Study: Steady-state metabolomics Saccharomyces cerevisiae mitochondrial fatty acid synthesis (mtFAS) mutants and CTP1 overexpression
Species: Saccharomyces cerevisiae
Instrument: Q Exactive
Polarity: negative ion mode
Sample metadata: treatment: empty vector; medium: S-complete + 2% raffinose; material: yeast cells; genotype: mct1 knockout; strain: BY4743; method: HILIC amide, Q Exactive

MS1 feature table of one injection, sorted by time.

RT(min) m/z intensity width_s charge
1.89 231.175 3.0e6 4 -
1.89 727.443 2.6e6 3 1
1.89 477.181 2.4e6 4 -
1.89 312.105 2.3e6 3 -
1.89 488.192 1.4e6 3 -
1.90 82.954 9.9e6 1 -
1.90 298.247 9.8e6 5 1
1.90 393.195 8.4e6 1 1
1.90 395.211 7.9e6 1 1
1.90 641.406 6.1e6 3 -
1.90 385.146 6.0e6 3 -
1.90 271.228 5.8e6 4 1
1.90 365.200 5.5e6 1 -
1.90 337.169 4.9e6 2 -
1.90 445.186 4.7e6 3 -
1.90 393.241 4.4e6 1 -
1.90 249.149 3.8e6 3 -
1.90 165.056 3.7e6 5 -
1.90 335.654 3.3e6 3 -
1.90 431.301 3.1e6 3 -
1.90 96.964 3.0e6 6 -
1.90 199.007 3.0e6 3 -
1.90 493.244 2.7e6 3 -
1.90 671.312 2.6e6 3 -
1.90 387.143 2.4e6 6 -
1.90 194.906 2.2e6 2 -
1.90 477.167 2.2e6 3 -
1.90 275.165 2.1e6 4 -
1.90 653.301 2.0e6 3 -
1.90 300.200 1.9e6 3 -
1.90 440.208 1.9e6 5 -
1.90 215.165 1.6e6 4 -
1.90 320.050 1.4e6 3 -
1.90 388.020 1.4e6 2 -
1.90 98.956 1.3e6 12 -
1.90 505.207 2.1e6 3 -
1.90 461.182 1.9e6 3 -
1.90 475.197 1.8e6 3 -
1.90 523.218 1.5e6 4 -
1.90 827.401 1.4e6 3 -
1.90 470.182 2.0e6 6 -
1.91 549.075 8.6e6 2 -
1.91 335.152 7.4e6 4 -
1.91 171.012 6.7e6 3 -
1.91 286.184 4.7e6 2 -
1.91 110.958 3.5e6 2 -
1.91 309.171 2.7e6 4 -
1.91 318.207 1.7e6 3 -
1.91 117.929 1.6e6 10 -
1.91 434.320 1.4e6 5 -
1.92 451.155 4.2e6 4 -
1.92 423.152 4.1e6 4 -
1.92 448.174 3.7e6 2 -
1.92 227.028 2.8e6 4 -
1.92 422.158 2.4e6 5 -
1.92 213.186 2.2e6 5 -
1.92 261.016 2.2e6 4 -
1.92 327.290 1.8e6 4 -
1.92 639.402 1.4e6 3 -
1.92 299.223 1.3e6 4 -
1.93 82.041 4.6e6 2 -
1.93 283.228 2.2e6 2 -
1.94 433.317 4.8e6 2 -
1.94 613.374 4.4e6 2 1
1.94 295.228 4.3e6 6 -
1.94 163.040 2.6e6 6 -
1.94 293.039 1.9e6 3 -
1.94 416.302 1.8e6 4 -
1.94 243.196 1.0e7 4 -
1.94 284.223 5.6e6 3 1
1.94 323.153 2.9e6 7 -
1.94 419.301 1.7e6 4 -
1.94 257.212 1.7e6 2 -
1.94 82.030 4.9e6 3 -
1.94 114.937 1.6e6 5 -
1.95 187.134 3.2e6 4 -
1.95 234.001 4.2e6 2 -
1.96 92.014 1.4e6 5 -
1.96 244.200 1.8e6 3 -
1.96 333.220 1.6e6 4 -
1.97 82.041 5.8e6 3 -
1.97 122.056 2.1e6 9 -
1.97 121.056 2.0e6 10 -
1.97 84.028 1.9e6 7 -
1.97 164.066 1.3e6 6 -
1.97 84.951 7.7e6 1 -
1.97 126.905 4.9e6 2 -
1.97 282.103 5.8e6 2 1
1.97 457.150 3.4e6 2 -
1.97 330.174 3.0e6 4 -
1.97 550.078 2.7e6 5 -
1.97 185.155 2.6e6 2 -
1.97 323.223 2.5e6 2 -
1.97 267.196 2.4e6 4 -
1.97 429.301 2.1e6 3 -
1.97 361.133 1.7e6 4 -
1.97 290.176 1.6e6 2 -
1.97 255.196 1.6e6 7 -
1.97 220.147 1.5e6 5 -
1.97 267.093 1.5e6 3 -
